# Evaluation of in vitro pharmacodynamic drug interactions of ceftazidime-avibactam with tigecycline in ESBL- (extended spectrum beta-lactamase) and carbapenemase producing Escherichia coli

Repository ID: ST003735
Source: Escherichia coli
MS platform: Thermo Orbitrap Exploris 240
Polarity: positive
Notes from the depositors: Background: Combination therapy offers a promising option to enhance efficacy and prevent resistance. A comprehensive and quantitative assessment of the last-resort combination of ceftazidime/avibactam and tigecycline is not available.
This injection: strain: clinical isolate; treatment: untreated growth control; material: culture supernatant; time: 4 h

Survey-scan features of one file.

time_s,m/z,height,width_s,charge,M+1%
726,574.3185,5.1e5,9,1,30
728,226.0820,4.1e6,6,1,10
728,446.2603,1.1e6,19,-,-
728,182.0921,8.2e5,7,-,-
728,136.5892,7.2e5,6,-,-
729,303.2022,5.0e6,7,1,13
730,314.1819,6.3e5,12,-,-
730,586.3182,5.8e5,9,1,29
730,425.2613,5.6e5,8,1,17
731,317.2178,3.9e6,7,1,17
731,528.2879,5.2e5,8,-,-
732,90.0548,2.4e6,23,-,-
732,558.2509,8.6e5,6,1,24
732,333.1916,6.9e5,6,-,-
732,497.2585,5.3e5,7,-,-
733,118.0860,4.8e6,25,-,-
733,449.1872,8.6e5,6,1,18
734,436.2077,2.0e6,12,2,33
734,274.1751,1.4e6,10,-,-
734,328.1849,6.6e5,7,2,39
735,274.1946,2.9e6,8,-,-
735,373.1712,1.1e6,7,1,17
736,118.0860,4.8e6,5,-,-
736,274.1965,2.8e6,7,-,-
736,547.3666,3.8e6,6,1,29
736,296.1685,5.9e5,10,-,-
736,122.0792,5.3e5,7,-,-
737,275.1841,7.0e6,7,1,7
737,400.2298,3.7e6,8,1,18
737,72.0794,1.1e6,8,-,-
737,68.5472,7.8e5,8,-,-
737,361.2188,5.2e5,9,-,-
737,234.1083,5.0e5,6,-,-
738,217.0817,1.9e6,6,1,9
738,257.0744,5.8e5,7,-,-
738,375.2343,5.6e5,7,1,18
739,86.0962,6.4e6,21,-,-
740,322.1869,5.5e6,6,1,16
740,695.3401,1.7e6,14,2,81
740,561.7797,6.8e5,11,-,-
741,407.2285,4.4e6,6,1,21
742,442.2404,6.4e5,7,1,24
743,156.0765,6.2e6,5,-,-
743,118.0861,4.8e6,14,-,-
743,365.1849,1.2e6,6,1,20
743,421.1859,9.8e5,7,-,-
743,343.2085,6.2e5,6,-,-
743,310.1868,5.1e5,15,-,-
744,460.3124,5.0e6,7,1,23
744,266.1683,5.2e5,7,-,-
745,767.4029,8.8e5,9,1,49
745,110.0711,5.7e5,6,-,-
745,388.2299,5.1e5,6,-,-
746,161.1283,9.8e5,7,-,-
746,267.1580,9.7e5,10,-,-
746,226.1548,9.7e5,9,1,18
746,429.2452,9.0e5,10,1,16
746,299.0845,7.2e5,6,-,-
746,525.7693,6.0e5,17,2,75
746,133.5840,5.0e5,7,-,-
747,362.1554,2.7e6,6,1,15
747,278.6634,1.6e6,8,2,21
747,227.1137,1.4e6,8,1,10
747,241.0818,1.1e6,6,1,19
747,542.2562,1.0e6,6,-,-
747,497.2587,9.6e5,10,2,58
747,86.0963,6.4e6,7,-,-
747,166.0860,6.0e6,7,-,-
747,556.3193,6.2e5,7,1,30
747,266.1534,5.7e5,8,-,-
748,136.5893,5.9e6,5,-,-
749,273.1685,1.7e6,7,-,-
749,175.1187,1.5e6,7,1,6
749,246.1717,1.4e6,10,-,-
749,137.0910,6.7e5,7,-,-
749,70.0638,5.5e5,8,-,-
750,294.1808,5.4e6,7,1,16
751,378.1503,1.8e6,6,1,14
752,150.0581,3.7e6,20,-,-
752,246.1874,1.8e6,7,-,-
752,191.0660,1.0e6,6,-,-
752,246.1690,7.9e5,9,-,-
752,382.1718,5.9e5,8,1,21
752,246.1282,5.9e5,6,-,-
753,86.0962,6.4e6,20,-,-
753,72.0806,4.4e6,34,-,-
753,120.0806,1.9e6,182,-,-
753,129.1020,9.7e5,11,-,-
753,634.4119,5.2e5,5,-,-
754,228.1704,4.5e6,7,1,10
754,247.1784,2.8e6,8,1,6
754,491.3544,2.3e6,6,1,23
754,217.0817,1.7e6,7,1,11
754,72.0794,1.2e6,8,-,-
754,147.1126,1.2e6,8,-,-
754,268.1628,1.1e6,7,1,11
754,403.2295,1.1e6,7,1,17
754,84.0806,5.8e5,10,-,-
754,494.3080,5.4e5,16,1,28
754,61.5456,5.4e5,8,-,-
755,303.2022,1.2e6,8,1,17
756,425.2615,3.3e6,13,1,17
756,156.0765,2.5e6,24,-,-
756,338.1927,6.0e5,6,-,-
757,118.0861,4.3e6,9,-,-
757,562.2774,1.1e6,10,2,57
757,400.2299,6.0e5,7,-,-
758,517.7719,1.2e6,8,2,54
758,348.1397,5.0e5,10,-,-
759,150.0581,3.0e6,4,-,-
759,192.0865,9.5e5,6,-,-
759,373.1715,6.9e5,6,-,-
759,299.0999,5.8e5,9,-,-
760,188.1755,2.7e6,8,1,11
760,157.1082,7.7e5,6,-,-
760,415.2115,5.3e5,7,-,-
761,334.1795,1.4e6,8,2,29
761,386.2394,7.0e5,10,-,-
761,414.2344,5.2e5,9,-,-
761,395.2035,1.2e6,8,1,17
761,532.2669,1.0e6,9,2,41
761,483.2431,7.1e5,15,1,18
761,456.7243,6.3e5,9,2,40
761,245.1130,5.2e5,8,-,-
762,519.2594,5.8e5,11,2,59
763,247.1396,5.8e5,6,-,-
764,411.2234,6.2e6,7,1,18
764,386.1319,8.2e5,11,1,19
764,727.8876,7.9e5,16,2,74
764,329.1928,6.8e5,8,1,16
765,375.2235,6.2e6,9,1,19
765,227.1388,5.6e5,22,-,-
765,487.3233,5.0e5,6,1,19
766,226.1548,4.8e6,7,1,12
766,245.1628,2.2e6,6,1,8
766,70.0637,1.4e6,6,-,-
766,122.5862,9.8e5,6,-,-
766,506.2449,8.2e5,6,1,23
766,84.0806,6.0e5,7,-,-
766,303.1118,5.8e5,8,-,-
767,333.2128,4.9e6,8,1,15
767,407.1955,2.4e6,7,1,16
768,235.0923,1.4e6,9,1,12
769,118.0860,4.5e6,9,-,-
769,72.0806,3.5e6,9,-,-
769,421.1860,2.0e6,7,1,16
769,267.1085,1.3e6,7,1,10
769,532.2830,1.1e6,7,1,16
769,262.1394,7.4e5,7,1,18
769,385.1954,6.0e5,10,-,-
769,271.1033,5.6e5,7,-,-
770,367.1972,1.4e6,6,1,20
770,393.1799,6.3e5,6,1,15
771,166.0860,5.6e6,6,-,-
771,150.0581,3.4e6,31,-,-
771,212.0663,5.6e5,7,-,-
771,590.7878,5.3e5,13,2,66
773,245.0765,1.1e6,5,1,9
774,86.0962,5.4e6,5,-,-
774,386.2143,1.8e6,6,1,15
774,416.7476,6.1e5,9,2,37
775,166.0860,5.7e6,5,-,-
775,310.1869,3.7e6,5,1,18
775,285.2029,1.3e6,6,1,12
775,374.2142,1.1e6,6,1,10
775,227.1136,1.0e6,7,-,-
775,278.1528,6.6e5,5,-,-
776,221.0765,5.8e5,6,-,-
778,364.1345,7.1e5,6,-,-
779,70.0650,4.6e6,90,-,-
779,697.4522,1.6e6,6,1,35
779,112.0867,5.1e5,9,-,-
780,523.3412,3.9e6,6,1,18
780,157.1081,1.4e6,8,1,11
780,130.0972,1.4e6,9,-,-
780,180.1352,8.6e5,8,-,-
780,60.0555,7.6e5,6,-,-
780,355.2502,7.0e5,6,-,-
780,371.2117,5.6e5,7,-,-
780,512.2928,5.3e5,7,1,33
782,399.2378,2.2e6,9,-,-
782,175.1511,1.0e6,6,-,-
783,197.1005,9.0e5,9,-,-
783,171.1489,8.1e5,7,-,-
784,72.0806,3.5e6,13,-,-
785,166.0860,5.5e6,11,-,-
785,375.2233,1.3e6,6,1,18
785,421.1857,5.1e5,6,-,-
785,285.0841,1.4e6,8,1,8
785,416.2247,8.2e5,9,-,-
786,244.1653,5.8e6,20,1,10
786,401.2138,9.9e5,6,1,21
786,429.2450,6.5e5,6,1,18
786,479.7235,5.9e5,6,2,66
786,201.1105,5.6e5,6,2,32
787,103.1228,1.9e6,4,-,-
787,311.1729,5.4e5,6,-,-
789,166.0860,5.2e6,16,-,-
789,86.0851,7.5e5,3,-,-
789,114.1024,6.9e5,5,-,-
790,86.1069,9.1e5,3,-,-
790,86.0987,8.2e5,11,-,-
790,372.2236,5.7e5,10,-,-
790,332.1576,5.0e5,6,-,-
791,303.1117,1.1e6,7,1,12
792,69.0697,1.0e6,7,-,-
793,512.2818,9.7e5,8,-,-
793,104.1198,6.8e5,14,-,-
794,72.0806,3.4e6,7,-,-
794,213.0979,9.0e5,9,-,-
794,103.1203,7.1e5,10,-,-
795,481.3158,5.2e5,5,-,-
796,129.1020,3.4e6,4,1,13
796,150.0580,3.1e6,11,-,-
796,346.2080,2.4e6,8,1,17
796,286.1505,5.5e5,7,-,-
796,161.1282,5.4e5,7,-,-
798,136.1061,2.1e6,8,-,-
798,69.0697,8.9e5,10,-,-
798,101.1071,8.4e5,8,-,-
798,371.2318,8.3e5,10,1,24
798,317.1927,6.7e5,8,-,-
798,132.0902,6.5e5,7,-,-
798,655.3396,5.9e5,9,1,27
798,228.4169,5.7e5,15,-,-
799,148.1096,2.4e6,8,1,12
799,272.1714,1.4e6,23,-,-
799,130.0895,7.2e5,7,-,-
799,373.2077,6.9e5,6,-,-
800,225.1265,4.7e6,10,1,11
800,439.2181,3.5e6,7,1,21
800,147.1163,2.7e6,9,-,-
800,147.1087,2.4e6,8,-,-
800,542.2923,1.6e6,8,1,27
800,358.2079,1.5e6,12,1,20
800,147.1074,1.3e6,8,-,-
800,130.0820,6.0e5,7,-,-
800,147.0893,5.1e5,6,-,-
800,147.1199,5.0e5,8,-,-
800,72.0806,2.5e6,3,-,-
800,277.1390,2.4e6,6,1,9
800,467.2242,6.2e5,7,-,-
801,396.2363,7.9e5,9,2,51
802,333.2128,5.6e6,8,1,16
802,147.1173,1.3e6,8,-,-
802,459.2668,6.9e5,8,1,23
802,147.1181,6.4e5,11,-,-
803,375.2234,4.3e6,7,1,15
804,70.0650,4.0e6,5,-,-
804,490.2500,3.0e6,6,1,29
805,218.1496,2.6e6,6,1,7
805,557.3032,2.5e6,7,1,27
805,507.2772,2.3e6,10,2,49
805,331.2083,1.5e6,8,1,10
805,494.3078,8.8e5,17,1,35
805,695.3273,8.1e5,16,2,74
805,376.2186,7.1e5,9,-,-
805,388.2185,6.4e5,14,-,-
805,662.3108,6.0e5,23,-,-
805,569.7770,5.5e5,11,-,-
808,258.1445,6.7e5,7,-,-
809,249.0450,1.7e6,6,-,-
809,245.0379,5.6e5,7,-,-
811,72.0806,3.4e6,17,-,-
811,143.1051,7.2e5,6,-,-
811,304.1741,6.6e5,6,-,-
811,285.2029,3.2e6,7,1,13
811,304.1611,1.5e6,6,1,17
814,213.0980,4.8e6,6,1,8
815,276.1662,2.2e6,6,1,9
815,501.3752,1.3e6,10,1,23
816,87.0996,2.0e6,6,-,-
816,690.3115,9.4e5,11,2,68
816,289.1867,9.3e5,8,1,11
816,526.2429,6.4e5,9,-,-
816,251.1914,5.8e5,9,2,43
817,397.2554,2.5e6,9,1,20
817,427.7090,9.9e5,10,2,38
817,290.1455,5.6e5,6,-,-
818,409.7524,5.8e5,8,2,50
819,87.0996,1.4e6,35,-,-
819,360.1985,7.7e5,7,1,13
820,354.1768,7.8e5,7,1,16
821,166.0860,5.2e6,10,-,-
821,115.0864,3.6e6,4,1,4
821,276.1549,2.0e6,6,1,11
821,247.1531,7.4e5,7,-,-
822,103.1228,5.7e6,6,-,-
823,490.2500,2.1e6,6,1,23
824,70.0649,5.7e6,19,1,5
824,301.2230,3.3e6,14,1,15
824,766.8688,5.3e5,13,2,67
825,262.1394,2.7e6,6,1,12
825,240.1704,8.0e5,8,-,-
825,481.3160,6.2e5,7,-,-
826,130.0860,3.0e6,6,-,-
826,294.7072,2.2e6,9,2,30
826,258.1942,7.4e5,7,1,11
826,276.1742,5.3e5,5,-,-
827,588.4069,3.4e6,8,1,30
827,150.0581,3.1e6,29,-,-
827,90.0548,2.1e6,66,-,-
828,129.1020,3.6e6,9,-,-
828,120.5888,6.4e5,5,-,-
828,577.7746,6.3e5,15,2,73
828,439.1948,5.3e5,6,2,35
829,70.0650,4.1e6,6,-,-
829,526.2976,5.6e5,11,1,26
829,450.7117,5.0e5,8,2,51
830,166.0860,5.5e6,15,-,-
830,72.0806,3.3e6,5,-,-
830,243.1085,7.4e5,8,-,-
830,266.1659,6.7e5,8,2,23
832,277.1634,1.0e6,7,-,-
832,374.2142,6.1e5,8,1,16
832,534.2496,5.1e5,10,2,53
833,425.2615,4.2e6,9,1,19
833,130.0860,3.2e6,4,-,-
833,213.1345,1.1e6,10,2,22
833,512.2821,8.3e5,14,1,26
833,425.2139,8.1e5,6,1,25
833,256.6448,6.9e5,9,-,-
834,218.1426,6.3e5,5,-,-
834,390.2092,6.1e5,7,-,-
835,200.1392,1.9e6,8,1,10
835,467.7056,7.8e5,7,2,42
836,72.0806,3.4e6,5,-,-
836,360.1986,1.3e6,6,1,11
836,84.0806,1.2e6,17,1,8
836,219.1469,8.2e5,14,-,-
836,240.1315,6.6e5,13,-,-
836,436.1984,6.1e5,6,2,40
836,690.3116,2.0e6,15,2,74
837,218.1565,5.6e5,14,-,-
838,118.0861,4.4e6,36,-,-
838,72.0806,3.4e6,5,-,-
838,131.1176,1.0e6,169,-,-
838,218.1442,5.8e5,8,-,-
841,70.0650,4.1e6,31,-,-
841,201.1232,2.5e6,7,1,11
843,120.0806,1.6e6,99,-,-
844,294.1479,4.5e6,9,1,12
844,577.2819,6.9e5,6,-,-
845,724.3722,6.2e5,18,1,28
846,132.0653,1.1e6,53,1,9
846,230.1497,1.1e6,7,1,10
846,334.1605,8.2e5,6,1,14
846,249.1577,6.8e5,7,-,-
847,489.2409,5.8e5,7,-,-
848,72.0806,3.2e6,8,-,-
848,606.8195,5.6e5,10,2,48
848,88.0391,2.1e6,11,1,3
848,503.3183,9.6e5,6,1,18
848,405.2090,8.8e5,6,1,19
848,256.6448,7.4e5,7,-,-
848,405.1977,6.4e5,6,1,17
848,393.1985,6.4e5,7,2,33
848,252.1629,5.2e5,6,2,31
849,186.0160,4.6e6,11,1,5
849,371.0248,6.7e5,8,-,-
851,361.1826,4.2e6,6,1,12
851,275.1711,1.2e6,7,1,10
851,303.1772,8.8e5,9,1,11
852,425.2139,3.4e6,6,1,19
852,718.8642,1.7e6,16,-,-
853,332.1925,5.4e5,8,1,15
854,532.2718,7.9e5,6,1,19
855,719.8672,5.9e5,12,1,13
856,72.0806,3.1e6,9,-,-
857,573.2982,1.9e6,6,1,22
857,333.1876,1.2e6,6,1,13
857,222.6555,7.0e5,9,2,19
857,128.0704,6.9e5,9,-,-
857,84.0806,6.7e5,17,-,-
857,186.1235,6.3e5,6,-,-
857,531.2515,5.1e5,6,1,23
857,347.1921,5.0e5,10,1,20
858,163.1075,4.7e6,6,1,6
858,719.3657,1.2e6,15,1,15
858,318.2131,1.1e6,6,1,11
858,261.1554,1.0e6,6,1,12
858,145.0969,8.9e5,6,-,-
858,494.3079,8.6e5,13,1,30
859,338.1818,3.6e6,6,1,17
859,275.2073,7.9e5,17,1,14
860,190.6179,5.4e5,4,-,-
860,276.1550,1.8e6,6,1,11
860,570.7849,6.4e5,9,2,77
860,377.2027,5.9e5,8,1,22
861,150.0581,3.2e6,55,-,-
862,166.0860,5.7e6,27,-,-
862,118.0860,4.1e6,8,-,-
862,147.1126,3.9e6,5,-,-
862,285.1652,1.9e6,8,1,11
862,130.0860,1.7e6,21,-,-
862,668.9925,9.4e5,14,3,118
863,297.0478,2.0e6,9,1,11
864,70.0649,3.7e6,4,-,-
864,310.1757,2.8e6,7,1,19
865,447.2302,1.2e6,6,1,14
